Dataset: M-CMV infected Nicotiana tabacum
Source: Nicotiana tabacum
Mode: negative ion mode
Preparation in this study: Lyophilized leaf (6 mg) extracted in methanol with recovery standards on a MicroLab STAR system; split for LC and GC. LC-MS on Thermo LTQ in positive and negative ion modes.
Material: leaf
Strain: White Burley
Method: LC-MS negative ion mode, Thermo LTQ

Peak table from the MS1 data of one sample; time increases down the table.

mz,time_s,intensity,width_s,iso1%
407.2,302,1.6e3,7,-
430.9,302,1.6e3,4,-
406.4,302,1.5e3,2,-
773.6,302,1.4e3,4,67
886.6,302,1.4e3,3,-
735.7,302,1.2e3,2,-
668.7,302,1.2e3,3,-
611.0,302,1.1e3,7,-
695.6,302,1.1e3,5,-
140.1,302,9.2e2,10,-
728.0,302,7.6e2,5,-
705.0,302,7.1e2,6,-
379.3,303,6.2e3,3,-
239.1,303,3.9e3,3,-
413.1,303,3.8e3,2,-
308.5,303,3.1e3,3,-
273.1,303,3.1e3,3,-
428.0,303,2.4e3,3,-
427.1,303,2.2e3,3,-
449.3,303,2.1e3,2,-
393.2,303,1.9e3,5,-
491.4,303,1.9e3,3,-
412.6,303,1.8e3,5,-
222.3,303,1.7e3,3,-
708.4,303,1.4e3,5,-
469.4,303,1.3e3,8,-
587.4,303,1.2e3,4,-
557.7,303,1.0e3,3,-
729.1,303,9.7e2,3,-
566.6,303,8.6e2,4,-
466.8,303,8.1e2,3,-
810.6,303,8.1e2,4,-
998.9,303,8.1e2,4,-
804.4,303,8.0e2,5,-
216.3,303,7.2e2,6,-
513.4,303,7.0e2,4,-
629.4,303,3.5e3,2,42
451.2,303,3.0e3,2,-
351.0,303,2.0e3,4,-
651.5,303,1.8e3,7,-
